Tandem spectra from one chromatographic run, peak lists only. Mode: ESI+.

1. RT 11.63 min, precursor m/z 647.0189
# Dominant (> 50 %)
574.3597
# Intermediate (15–50 %)
575.2999
# Minor (≤ 15 %)
236.1100 / 294.0693 / 576.3907 / 610.2747 / 611.3090 / 612.2828 / 613.3188

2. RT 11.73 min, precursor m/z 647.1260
# Dominant (> 50 %)
574.3623
# Intermediate (15–50 %)
575.3783 / 610.2753
# Minor (≤ 15 %)
236.0460 / 576.3285 / 611.2089 / 612.2134 / 612.4200 / 618.4180 / 627.2726 / 627.9996 / 628.3392 / 629.3344 / 640.2969

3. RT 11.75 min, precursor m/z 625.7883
# Dominant (> 50 %)
606.3107 / 607.2820 / 608.2596 / 609.2983
# Intermediate (15–50 %)
273.0667 / 578.2334
# Minor (≤ 15 %)
255.0622 / 327.1119 / 397.2587 / 579.2073 / 590.2993 / 597.1494 / 599.2265 / 606.8740

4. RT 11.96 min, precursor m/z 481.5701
# Dominant (> 50 %)
355.2123
# Intermediate (15–50 %)
356.1750 / 463.2620 / 465.3154
# Minor (≤ 15 %)
240.2492 / 283.1427 / 357.1864 / 371.1714 / 372.1522 / 383.2301 / 411.2226 / 455.3020 / 462.3607 / 464.3217

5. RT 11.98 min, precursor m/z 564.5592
# Dominant (> 50 %)
236.0628
# Minor (≤ 15 %)
171.1091 / 237.0597 / 238.0764 / 272.0977 / 294.0515 / 509.1333 / 518.3037 / 519.3218 / 520.4072 / 545.2240 / 546.0233 / 546.4298 / 547.3035

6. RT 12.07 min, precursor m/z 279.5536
# Dominant (> 50 %)
180.0257
# Intermediate (15–50 %)
109.0913 / 123.0973 / 137.0067 / 149.0228 / 153.0065 / 173.1371 / 182.0604 / 187.1218 / 243.1479 / 261.2057
# Minor (≤ 15 %)
131.1114 / 223.1166 / 237.0901

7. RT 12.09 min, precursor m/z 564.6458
# Dominant (> 50 %)
236.0579 / 419.3021 / 545.2598 / 546.3878 / 547.3568 / 548.2852
# Intermediate (15–50 %)
294.1878 / 353.2225 / 391.2616 / 409.1217 / 437.2831 / 464.3399 / 480.4560 / 519.4005

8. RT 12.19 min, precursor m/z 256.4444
# Dominant (> 50 %)
102.1235
# Intermediate (15–50 %)
116.1184 / 130.1714 / 144.1428 / 158.1713 / 172.0774 / 200.2068 / 214.1906
# Minor (≤ 15 %)
114.0730 / 121.0252 / 123.1491 / 139.0218 / 186.0498 / 219.1749

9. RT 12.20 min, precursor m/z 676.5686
# Dominant (> 50 %)
336.1517 / 563.2913
# Intermediate (15–50 %)
337.1140 / 350.1706 / 449.2389 / 463.2521 / 549.2625 / 564.2932
# Minor (≤ 15 %)
218.0787 / 232.1033 / 351.1590 / 354.1502 / 464.2903 / 550.3275

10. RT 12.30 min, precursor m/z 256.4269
# Dominant (> 50 %)
102.0881 / 116.0749 / 219.1671 / 237.1338
# Intermediate (15–50 %)
117.0039 / 130.1598 / 145.0084 / 158.1090 / 185.1145 / 186.1446 / 198.0546 / 199.0543 / 213.0510 / 214.1322

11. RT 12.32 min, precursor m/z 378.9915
# Dominant (> 50 %)
157.0945 / 159.1215 / 171.1157 / 253.1486 / 295.2221 / 309.2430
# Intermediate (15–50 %)
145.1021 / 173.0866 / 185.1040 / 197.1336 / 199.1285 / 239.1477 / 251.1320 / 293.1468

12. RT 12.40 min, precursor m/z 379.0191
# Dominant (> 50 %)
157.0867 / 159.0928 / 171.0913 / 253.2076 / 293.1644
# Intermediate (15–50 %)
195.0720 / 197.0743 / 199.1342 / 225.1192 / 251.1755 / 295.1812 / 307.1965 / 309.2695 / 335.2404

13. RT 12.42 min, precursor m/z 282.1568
# Dominant (> 50 %)
247.2227 / 265.2150
# Intermediate (15–50 %)
135.1546 / 248.2289
# Minor (≤ 15 %)
109.1406 / 121.1472 / 123.1277 / 149.1048 / 151.1668 / 163.1307 / 177.1319 / 180.0609 / 191.1723 / 266.2325

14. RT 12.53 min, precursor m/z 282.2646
# Dominant (> 50 %)
247.2104 / 265.2103
# Intermediate (15–50 %)
149.1208 / 248.2196
# Minor (≤ 15 %)
109.1107 / 111.1224 / 121.1109 / 123.1449 / 135.1155 / 163.1554 / 177.1178 / 180.0032 / 191.1788 / 266.1976

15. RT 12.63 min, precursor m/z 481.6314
# Dominant (> 50 %)
355.1700
# Intermediate (15–50 %)
453.3225
# Minor (≤ 15 %)
198.9596 / 356.1602 / 357.2616 / 403.1356 / 409.6683 / 444.2407 / 462.2465 / 463.1375 / 464.2779

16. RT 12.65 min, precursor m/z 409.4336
# Dominant (> 50 %)
211.1268 / 269.1108 / 391.2711
# Intermediate (15–50 %)
241.0913 / 263.1105 / 264.0765 / 265.1156 / 267.0916 / 270.1089 / 283.2090 / 285.1207 / 321.1564 / 390.2240 / 392.2965

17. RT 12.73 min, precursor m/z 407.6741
# Dominant (> 50 %)
263.1432 / 264.1334 / 265.1327
# Intermediate (15–50 %)
389.2428
# Minor (≤ 15 %)
173.1048 / 225.1254 / 227.1490 / 237.0986 / 247.0959 / 266.1019 / 281.1185 / 283.1402 / 319.1393 / 390.2416

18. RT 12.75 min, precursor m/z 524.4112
# Dominant (> 50 %)
313.2106 / 327.1155 / 359.2079 / 479.3947 / 505.3329 / 507.2416
# Intermediate (15–50 %)
358.2309 / 360.1807 / 463.2266 / 477.3179 / 480.3626 / 489.2926 / 493.2840 / 506.4051

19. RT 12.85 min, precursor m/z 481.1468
# Dominant (> 50 %)
355.1711 / 443.2735 / 461.2393
# Intermediate (15–50 %)
433.2484 / 462.2754 / 463.2282
# Minor (≤ 15 %)
283.1032 / 303.0838 / 319.1310 / 343.2451 / 356.1731 / 357.1379 / 434.2643 / 444.2498

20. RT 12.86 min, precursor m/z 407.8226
# Dominant (> 50 %)
229.1133 / 263.0999 / 265.1340 / 389.2637 / 391.2339
# Intermediate (15–50 %)
171.0832 / 211.1294 / 213.1216 / 227.1326 / 239.2023 / 264.1465 / 281.0739 / 283.1523 / 339.3038

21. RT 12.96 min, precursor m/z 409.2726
# Dominant (> 50 %)
221.0917 / 229.1279 / 250.1820 / 266.1237 / 283.1263 / 362.2871 / 391.2713
# Intermediate (15–50 %)
249.1907 / 265.1502 / 267.0910 / 339.2080 / 351.2587 / 389.2125 / 392.3232

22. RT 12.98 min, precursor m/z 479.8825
# Dominant (> 50 %)
355.2061 / 434.3051 / 461.2344
# Intermediate (15–50 %)
433.2498 / 435.3075 / 449.2616 / 462.2801 / 463.2541
# Minor (≤ 15 %)
318.1387 / 337.2577 / 353.1850 / 402.2412 / 404.2111 / 451.2467

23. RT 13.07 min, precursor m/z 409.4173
# Dominant (> 50 %)
267.1406 / 284.1028 / 285.1381 / 391.2646
# Intermediate (15–50 %)
223.1105 / 225.0881 / 227.1134 / 265.1116 / 283.1085 / 307.1487 / 321.1821 / 365.2380 / 389.2332 / 392.2769

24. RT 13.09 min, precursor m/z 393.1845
# Dominant (> 50 %)
265.1578 / 267.1259 / 307.1656 / 321.1562 / 373.2502 / 375.2551
# Intermediate (15–50 %)
173.0404 / 223.0927 / 237.0929 / 249.1663 / 251.1422 / 266.1277 / 268.1755 / 309.1774

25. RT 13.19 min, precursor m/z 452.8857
# Dominant (> 50 %)
312.3655
# Intermediate (15–50 %)
313.3290
# Minor (≤ 15 %)
172.1796 / 185.1545 / 310.3638 / 311.3362

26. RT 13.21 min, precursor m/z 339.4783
# Dominant (> 50 %)
321.2718
# Intermediate (15–50 %)
303.2848
# Minor (≤ 15 %)
149.1533 / 157.1090 / 181.1662 / 199.1705 / 213.0761 / 227.1339 / 233.2582 / 237.1277 / 241.2326 / 255.1610 / 269.1201 / 322.2888

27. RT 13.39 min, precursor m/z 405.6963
# Dominant (> 50 %)
263.1091 / 268.1240 / 280.1354 / 281.1682 / 283.1418 / 365.2377
# Intermediate (15–50 %)
225.0710 / 235.0810 / 237.0834 / 255.1006 / 265.1182 / 277.1319 / 279.1035 / 387.2588

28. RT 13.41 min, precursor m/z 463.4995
# Dominant (> 50 %)
355.1840
# Intermediate (15–50 %)
356.1721 / 445.2711 / 446.3162
# Minor (≤ 15 %)
389.2749 / 417.2620 / 419.3391 / 421.2270 / 428.3885 / 432.2484 / 443.3022 / 444.3623 / 445.9379 / 447.2649

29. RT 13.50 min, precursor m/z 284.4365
# Dominant (> 50 %)
265.2209
# Intermediate (15–50 %)
247.2095 / 266.2301
# Minor (≤ 15 %)
102.1421 / 116.1471 / 144.1452 / 163.1435 / 167.0375 / 177.1032 / 185.1110 / 191.1109 / 199.1152 / 213.1440 / 248.1899

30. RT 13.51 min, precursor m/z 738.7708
# Dominant (> 50 %)
456.3547 / 482.4335
# Intermediate (15–50 %)
236.1449 / 457.3895 / 474.3859 / 500.4364
# Minor (≤ 15 %)
458.3951 / 475.3705 / 483.3620 / 692.5909 / 701.2795 / 719.1754 / 720.5740 / 721.2643

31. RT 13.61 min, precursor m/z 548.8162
# Dominant (> 50 %)
292.2542 / 294.2711
# Intermediate (15–50 %)
293.2776 / 295.2705 / 300.2584
# Minor (≤ 15 %)
280.2134 / 282.2518 / 298.2711 / 301.3039 / 512.5010 / 530.4794 / 531.4712 / 532.4044 / 532.6056

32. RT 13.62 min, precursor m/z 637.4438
# Dominant (> 50 %)
339.1953 / 606.4548 / 619.4257
# Intermediate (15–50 %)
319.2222 / 321.2332 / 463.1728 / 491.3627 / 579.4732 / 601.3484 / 602.4620 / 603.3998 / 617.3892 / 630.1155 / 635.4433

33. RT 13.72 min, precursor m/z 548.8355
# Dominant (> 50 %)
294.2444
# Intermediate (15–50 %)
292.2007 / 295.2661 / 298.2091 / 530.5098
# Minor (≤ 15 %)
280.2744 / 282.3036 / 293.1904 / 299.2051 / 300.1623 / 356.3319 / 398.3260 / 512.4841 / 531.4497

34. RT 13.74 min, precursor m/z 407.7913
# Dominant (> 50 %)
389.2240
# Intermediate (15–50 %)
187.1209 / 225.0833 / 229.1675 / 247.0671 / 265.0774 / 281.1471 / 295.0884 / 319.1447 / 325.1237 / 337.1599 / 371.2362 / 390.2735 / 391.3074

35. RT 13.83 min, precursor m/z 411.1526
# Dominant (> 50 %)
353.2728 / 391.2306
# Intermediate (15–50 %)
251.1208 / 265.0967 / 267.1079 / 269.1659 / 283.1268 / 285.1501 / 287.1951 / 303.1213 / 354.3152 / 373.2925 / 392.2477 / 393.2589

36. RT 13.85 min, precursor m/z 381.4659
# Dominant (> 50 %)
339.0872 / 363.2499 / 364.1512
# Intermediate (15–50 %)
152.9907 / 179.1781 / 222.0219 / 278.1163 / 310.1464 / 320.2092 / 325.0840 / 340.0844 / 341.0530 / 362.3294 / 365.2099

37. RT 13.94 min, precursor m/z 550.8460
# Dominant (> 50 %)
294.2746
# Intermediate (15–50 %)
295.2278 / 300.2800
# Minor (≤ 15 %)
266.2267 / 270.2096 / 282.2899 / 283.2479 / 296.0995 / 301.2824 / 514.4722 / 532.5215 / 533.5134

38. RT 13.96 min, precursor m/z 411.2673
# Dominant (> 50 %)
225.1499 / 243.0783 / 267.0645 / 269.1354 / 283.1044 / 284.1677 / 285.1241 / 353.2379 / 391.1864 / 393.3007
# Intermediate (15–50 %)
239.1085 / 265.1468 / 287.1120 / 392.2898

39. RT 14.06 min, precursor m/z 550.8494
# Dominant (> 50 %)
294.2595 / 296.2839
# Intermediate (15–50 %)
295.3138 / 297.2664 / 300.2539
# Minor (≤ 15 %)
265.2884 / 280.2839 / 282.2209 / 298.2592 / 301.2599 / 514.4222 / 532.4650 / 533.4096 / 534.4500

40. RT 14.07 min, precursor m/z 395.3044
# Dominant (> 50 %)
269.1553 / 311.1810 / 377.2722
# Intermediate (15–50 %)
251.1434 / 268.1583 / 293.1577 / 307.2404 / 312.2325 / 325.2094 / 378.3370
# Minor (≤ 15 %)
227.1443 / 253.1842 / 297.1612 / 335.2735

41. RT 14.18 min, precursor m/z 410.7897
# Dominant (> 50 %)
285.1313
# Intermediate (15–50 %)
189.0849 / 283.1318 / 286.1584 / 339.1977
# Minor (≤ 15 %)
229.0741 / 267.2354 / 269.1440 / 284.1620 / 297.1576 / 311.1390 / 321.1653 / 340.1635 / 391.2372

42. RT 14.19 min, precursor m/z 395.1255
# Dominant (> 50 %)
253.1802 / 311.1757 / 375.2780 / 377.3050
# Intermediate (15–50 %)
251.1019 / 267.1384 / 268.1528 / 269.1653 / 293.1937 / 307.2534 / 323.2320 / 349.2195 / 376.2757 / 378.2136

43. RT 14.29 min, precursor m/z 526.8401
# Dominant (> 50 %)
270.2745
# Intermediate (15–50 %)
271.2205 / 300.2290
# Minor (≤ 15 %)
265.2162 / 282.3162 / 283.2758 / 301.1825 / 508.5363 / 509.5972

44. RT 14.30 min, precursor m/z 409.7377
# Dominant (> 50 %)
285.1470 / 391.2516
# Intermediate (15–50 %)
189.0492 / 243.1080 / 267.1054 / 269.1214 / 283.1493 / 287.1847 / 296.1733 / 298.2860 / 339.2602 / 340.1864 / 392.3320 / 393.3157

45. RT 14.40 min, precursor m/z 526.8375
# Dominant (> 50 %)
270.2371
# Intermediate (15–50 %)
271.2418
# Minor (≤ 15 %)
254.3047 / 282.2827 / 283.1694 / 300.2104 / 301.3074 / 327.1223 / 508.4424 / 508.7323 / 509.1735 / 509.3919 / 509.6096 / 510.3941

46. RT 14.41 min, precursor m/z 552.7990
# Dominant (> 50 %)
296.2851
# Intermediate (15–50 %)
297.2789 / 300.2327
# Minor (≤ 15 %)
282.2433 / 283.2511 / 298.2296 / 301.2405 / 510.0844 / 533.3076 / 534.4909 / 534.6923 / 535.1243 / 535.4751 / 536.3032

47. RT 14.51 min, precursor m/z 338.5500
# Dominant (> 50 %)
303.3007 / 321.2614
# Intermediate (15–50 %)
304.3261 / 322.2878
# Minor (≤ 15 %)
109.1000 / 135.1350 / 137.1594 / 149.1059 / 163.1358 / 177.1808 / 191.1541 / 219.1648 / 240.1951 / 282.2762

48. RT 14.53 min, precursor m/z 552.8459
# Dominant (> 50 %)
296.2667
# Intermediate (15–50 %)
297.3437 / 300.2614
# Minor (≤ 15 %)
282.2991 / 294.2723 / 298.3424 / 301.2639 / 341.1498 / 382.2591 / 465.2311 / 517.4934 / 534.4530 / 535.0537 / 535.4639

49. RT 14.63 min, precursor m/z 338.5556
# Dominant (> 50 %)
303.3059 / 321.2845
# Intermediate (15–50 %)
304.2730 / 322.2766
# Minor (≤ 15 %)
111.1262 / 121.1110 / 123.0997 / 135.1127 / 149.1558 / 163.0904 / 177.1526 / 240.2204 / 254.2637 / 282.2899

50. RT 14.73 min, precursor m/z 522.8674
# Dominant (> 50 %)
270.2715 / 298.3542
# Intermediate (15–50 %)
271.2483 / 299.3409
# Minor (≤ 15 %)
268.1205 / 272.3132 / 301.2419 / 389.9408 / 392.1783 / 492.4593 / 503.3752 / 504.3566 / 505.5120 / 507.2016

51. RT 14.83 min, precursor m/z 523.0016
# Dominant (> 50 %)
270.2885 / 298.3162
# Intermediate (15–50 %)
283.0155 / 299.3085 / 399.1930 / 505.4494 / 506.3031
# Minor (≤ 15 %)
268.1829 / 271.3253 / 283.1947 / 475.2233 / 503.3077 / 505.0902 / 521.4774

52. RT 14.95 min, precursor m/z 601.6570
# Dominant (> 50 %)
354.4282 / 433.0218 / 449.3346 / 473.3038 / 490.3582 / 507.2719 / 515.4796 / 545.2485 / 555.3401 / 582.5123 / 583.4628 / 585.4967
# Intermediate (15–50 %)
399.2408 / 421.2718

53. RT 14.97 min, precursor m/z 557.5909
# Dominant (> 50 %)
298.2718 / 299.2969 / 371.1957 / 555.3893
# Intermediate (15–50 %)
300.3228 / 431.1690 / 523.2045 / 538.3911 / 538.8838 / 539.2615 / 552.5066
# Minor (≤ 15 %)
161.1154 / 241.0012 / 368.3656

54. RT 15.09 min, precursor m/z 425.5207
# Dominant (> 50 %)
407.2871
# Intermediate (15–50 %)
283.1700 / 389.2773
# Minor (≤ 15 %)
156.0532 / 215.2239 / 231.2117 / 255.1757 / 259.2395 / 287.0965 / 313.2656 / 339.2002 / 390.3168 / 408.1470 / 408.3477

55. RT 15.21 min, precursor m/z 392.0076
# Dominant (> 50 %)
265.1268 / 266.0822 / 267.1262
# Intermediate (15–50 %)
173.0679 / 225.1258 / 321.1478
# Minor (≤ 15 %)
195.0974 / 231.1254 / 237.1151 / 268.1827 / 281.1782 / 293.1323 / 307.0998 / 373.3482

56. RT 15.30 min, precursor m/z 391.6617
# Dominant (> 50 %)
265.0988 / 266.1122
# Intermediate (15–50 %)
149.0442 / 173.0866 / 237.1461 / 267.1467 / 321.2045 / 372.2688 / 373.2476
# Minor (≤ 15 %)
195.0798 / 251.1782 / 268.1383 / 279.0529 / 307.2173

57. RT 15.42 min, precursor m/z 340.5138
# Dominant (> 50 %)
102.1223 / 116.1393 / 200.1487 / 214.2028 / 228.2354 / 242.1730 / 256.2158 / 270.2902
# Intermediate (15–50 %)
109.1035 / 135.0906 / 144.1208 / 158.0908 / 186.2053 / 284.2935

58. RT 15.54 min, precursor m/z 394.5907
# Dominant (> 50 %)
134.0801
# Intermediate (15–50 %)
322.2263 / 323.1786
# Minor (≤ 15 %)
117.0665 / 119.1588 / 135.0857 / 210.9903 / 251.2367 / 252.1038 / 253.0466 / 281.1483 / 282.1608 / 308.2536 / 324.2034

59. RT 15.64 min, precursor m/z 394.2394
# Dominant (> 50 %)
268.1348
# Intermediate (15–50 %)
267.1492 / 269.1579
# Minor (≤ 15 %)
134.0717 / 199.1290 / 211.0841 / 213.1061 / 251.1187 / 270.1163 / 291.1875 / 309.2290 / 323.2131 / 335.2211 / 336.1750

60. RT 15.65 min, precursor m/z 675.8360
# Dominant (> 50 %)
419.1155 / 541.1708
# Intermediate (15–50 %)
263.0120 / 336.2245 / 420.1278 / 518.3969 / 542.3197 / 543.1470
# Minor (≤ 15 %)
211.1469 / 229.0531 / 504.3654 / 541.4175 / 643.3967 / 656.4599

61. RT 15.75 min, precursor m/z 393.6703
# Dominant (> 50 %)
268.1342
# Intermediate (15–50 %)
134.0934 / 267.1907 / 269.1633
# Minor (≤ 15 %)
199.0529 / 211.1570 / 227.1433 / 251.1498 / 265.1649 / 309.1688 / 322.2582 / 323.2432 / 335.2582 / 375.3082

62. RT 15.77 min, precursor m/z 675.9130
# Dominant (> 50 %)
336.1588 / 563.2509
# Intermediate (15–50 %)
337.1350 / 350.1302 / 419.1475 / 463.2642 / 541.3125 / 549.2113
# Minor (≤ 15 %)
351.0979 / 447.2689 / 449.1852 / 547.3723 / 638.3447 / 657.3240

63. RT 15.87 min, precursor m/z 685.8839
# Dominant (> 50 %)
429.0218 / 431.1779 / 515.3800 / 651.3970
# Intermediate (15–50 %)
425.2797 / 459.1157 / 559.2097 / 583.2098 / 589.3973 / 615.4693 / 616.3844 / 617.5110 / 640.2405 / 641.3369

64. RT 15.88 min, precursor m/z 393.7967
# Dominant (> 50 %)
268.1455
# Intermediate (15–50 %)
134.0962 / 267.0889 / 269.1439
# Minor (≤ 15 %)
199.0811 / 211.1594 / 251.1323 / 270.1611 / 283.2032 / 309.2122 / 322.2164 / 323.2507 / 335.2214 / 337.2280

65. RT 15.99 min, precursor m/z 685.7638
# Dominant (> 50 %)
428.9601 / 515.3059 / 515.4515 / 616.3826 / 640.2468 / 641.3862 / 668.4059
# Intermediate (15–50 %)
405.0970 / 471.2350 / 491.2936 / 571.5754 / 617.4313 / 639.4694 / 667.3019

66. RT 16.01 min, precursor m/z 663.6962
# Dominant (> 50 %)
551.2668 / 607.3116
# Intermediate (15–50 %)
336.1284 / 495.2336 / 549.2620 / 550.2556 / 552.2426 / 608.3632
# Minor (≤ 15 %)
218.0976 / 337.1544 / 449.2354 / 481.2676 / 496.2545 / 553.2405

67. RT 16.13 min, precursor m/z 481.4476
# Dominant (> 50 %)
355.1983
# Minor (≤ 15 %)
227.0642 / 239.0684 / 255.0916 / 283.1391 / 325.1815 / 326.2305 / 341.1123 / 356.1629 / 357.1995 / 436.3297 / 453.2918 / 464.8557 / 465.3069

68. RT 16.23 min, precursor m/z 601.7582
# Dominant (> 50 %)
349.1517
# Intermediate (15–50 %)
350.1076
# Minor (≤ 15 %)
309.0924 / 351.0516 / 415.1497 / 428.1482 / 459.3144 / 475.2210 / 531.3320 / 532.4249 / 545.3868 / 546.4603 / 570.4875 / 599.4961

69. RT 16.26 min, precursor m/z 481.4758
# Dominant (> 50 %)
283.1460 / 355.2349
# Intermediate (15–50 %)
239.1222 / 435.2720 / 465.2527
# Minor (≤ 15 %)
240.0831 / 325.2045 / 356.0896 / 356.2805 / 437.3513 / 453.0840 / 461.4859 / 463.2784 / 464.3232

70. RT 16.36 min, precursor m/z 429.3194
# Dominant (> 50 %)
165.0418
# Intermediate (15–50 %)
163.1246 / 205.0807 / 401.2672 / 411.3086
# Minor (≤ 15 %)
137.0946 / 187.1396 / 219.1665 / 261.0921 / 309.3480 / 311.3270 / 373.3343 / 392.2640 / 412.3807

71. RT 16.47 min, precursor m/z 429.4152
# Dominant (> 50 %)
261.1009
# Intermediate (15–50 %)
165.0827 / 226.9163 / 297.1685 / 309.3633 / 311.2631 / 315.0997 / 342.2322 / 360.2050 / 367.2765 / 369.2325 / 409.3240 / 410.3236 / 411.2798

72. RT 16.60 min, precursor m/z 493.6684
# Dominant (> 50 %)
381.2414
# Intermediate (15–50 %)
382.2619
# Minor (≤ 15 %)
269.0776 / 270.1525 / 383.2516 / 474.2525

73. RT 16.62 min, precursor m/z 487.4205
# Dominant (> 50 %)
305.1171
# Intermediate (15–50 %)
306.0618 / 471.3363
# Minor (≤ 15 %)
231.0864 / 316.1714 / 345.1428 / 352.7726 / 420.7647 / 429.3248 / 441.1888 / 443.3885 / 447.1656 / 468.3849 / 470.1446

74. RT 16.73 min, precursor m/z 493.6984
# Dominant (> 50 %)
381.2576
# Intermediate (15–50 %)
382.2425
# Minor (≤ 15 %)
241.0187 / 259.1539 / 261.1469 / 269.0660 / 313.3234 / 353.1297 / 383.2117 / 447.1835 / 474.4575 / 475.1802 / 475.3914 / 476.3705

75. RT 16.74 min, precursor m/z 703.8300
# Dominant (> 50 %)
419.0846 / 569.3373
# Intermediate (15–50 %)
570.2731
# Minor (≤ 15 %)
263.1377 / 390.2721 / 420.1208 / 493.4905 / 566.7664 / 571.4955 / 575.2739 / 634.8394 / 635.3784 / 641.2099 / 686.7718

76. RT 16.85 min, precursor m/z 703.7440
# Dominant (> 50 %)
339.3740 / 419.1639 / 569.3087
# Intermediate (15–50 %)
263.1353 / 350.2155 / 489.3012 / 530.2908 / 570.4399 / 577.2219 / 656.2867 / 657.3602 / 685.4724 / 685.9406 / 686.3730

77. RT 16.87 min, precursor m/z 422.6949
# Dominant (> 50 %)
336.2481
# Intermediate (15–50 %)
134.1057 / 337.2579
# Minor (≤ 15 %)
148.1069 / 195.0898 / 196.0831 / 239.1208 / 296.2337 / 321.1467 / 322.1950 / 323.2026 / 338.2641 / 350.2700 / 351.2523

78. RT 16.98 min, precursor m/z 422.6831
# Dominant (> 50 %)
336.2550
# Intermediate (15–50 %)
148.0851 / 337.2487 / 350.2929
# Minor (≤ 15 %)
133.1429 / 134.0901 / 162.1169 / 195.1102 / 296.2592 / 322.3176 / 323.2509 / 338.2789 / 351.2480 / 377.0409

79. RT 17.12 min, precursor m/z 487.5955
# Dominant (> 50 %)
305.1083
# Intermediate (15–50 %)
306.1888
# Minor (≤ 15 %)
203.0493 / 209.0026 / 275.1350 / 279.8874 / 318.8169 / 340.2766 / 359.1761 / 372.2610 / 446.2699 / 468.3629 / 469.3074 / 471.1966

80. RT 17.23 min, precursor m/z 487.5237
# Dominant (> 50 %)
305.0906
# Intermediate (15–50 %)
469.3984
# Minor (≤ 15 %)
189.0761 / 359.2404 / 371.3634 / 427.2840 / 437.3652 / 441.2511 / 467.2644 / 468.3459 / 470.4711 / 471.1050 / 471.3972 / 485.2581

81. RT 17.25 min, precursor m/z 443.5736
# Dominant (> 50 %)
261.1049
# Intermediate (15–50 %)
311.2244 / 424.3278 / 425.2696 / 427.2274
# Minor (≤ 15 %)
226.8280 / 247.0892 / 308.7700 / 373.1330 / 399.1192 / 402.8977 / 413.2095 / 423.3469 / 441.2865

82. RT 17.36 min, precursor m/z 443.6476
# Dominant (> 50 %)
261.0938
# Intermediate (15–50 %)
306.8128 / 399.2599 / 424.1953 / 425.3380
# Minor (≤ 15 %)
262.1077 / 271.0695 / 311.2823 / 328.1926 / 363.1844 / 375.0380 / 393.6781 / 415.2930 / 427.3283

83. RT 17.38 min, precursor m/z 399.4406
# Dominant (> 50 %)
217.0147 / 327.3600
# Intermediate (15–50 %)
163.0868 / 187.0693 / 199.0409 / 240.1662 / 244.2084 / 270.9753 / 296.1806 / 299.1412 / 312.2317 / 314.1866 / 318.2097 / 380.3186

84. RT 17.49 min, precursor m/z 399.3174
# Dominant (> 50 %)
341.3251
# Intermediate (15–50 %)
131.1480 / 217.0100 / 284.1748 / 296.2880 / 341.0242 / 342.3241
# Minor (≤ 15 %)
126.0427 / 244.1551 / 259.1414 / 283.2006 / 327.2173 / 356.2821 / 370.1240

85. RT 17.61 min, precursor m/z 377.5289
# Dominant (> 50 %)
293.1853
# Intermediate (15–50 %)
251.1189 / 253.2035 / 283.2009 / 294.1547 / 297.2313 / 307.2151
# Minor (≤ 15 %)
183.0934 / 199.1462 / 223.1778 / 237.1500 / 252.1405 / 265.1700 / 269.2123

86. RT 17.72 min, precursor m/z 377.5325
# Dominant (> 50 %)
293.1888
# Intermediate (15–50 %)
251.1390 / 253.1921 / 294.1747 / 307.2103
# Minor (≤ 15 %)
183.0437 / 195.1325 / 197.1314 / 227.1614 / 252.1644 / 279.1824 / 283.1776 / 297.2178 / 311.0247

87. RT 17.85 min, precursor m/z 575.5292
# Dominant (> 50 %)
235.0571 / 313.1746 / 393.1675 / 533.1653
# Intermediate (15–50 %)
236.1369 / 291.0554 / 305.1624 / 336.3031 / 525.6051 / 529.3851 / 547.9928 / 552.6982 / 553.6077 / 559.3619

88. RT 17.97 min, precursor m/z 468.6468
# Dominant (> 50 %)
327.2349 / 337.1686 / 339.1407 / 433.2740
# Intermediate (15–50 %)
299.1741 / 300.2437 / 315.2055 / 335.2204 / 378.1796 / 384.1708 / 398.2699 / 406.2883 / 425.7066 / 440.2699

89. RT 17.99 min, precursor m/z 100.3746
# Dominant (> 50 %)
100.5298

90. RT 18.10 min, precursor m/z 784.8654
# Dominant (> 50 %)
502.2889 / 575.4989 / 599.5100 / 718.0460 / 762.1304 / 763.1735 / 765.4182 / 766.0815
# Intermediate (15–50 %)
501.3181 / 704.9123 / 763.6235 / 766.5300 / 778.8004 / 781.6847

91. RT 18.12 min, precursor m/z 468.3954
# Dominant (> 50 %)
335.1676 / 337.1976 / 339.1360 / 433.2569
# Intermediate (15–50 %)
299.2623 / 327.2097 / 336.0986 / 341.1711 / 412.2744 / 426.2671 / 426.7612 / 432.7514 / 433.8369 / 448.3180

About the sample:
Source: Fungi
Instrument: amaZon X
Preparation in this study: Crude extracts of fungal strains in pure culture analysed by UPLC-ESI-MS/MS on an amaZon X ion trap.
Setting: root endosphere isolate
Material: crude extract of pure fungal culture
Method: UPLC-ESI-MS/MS, amaZon X
Data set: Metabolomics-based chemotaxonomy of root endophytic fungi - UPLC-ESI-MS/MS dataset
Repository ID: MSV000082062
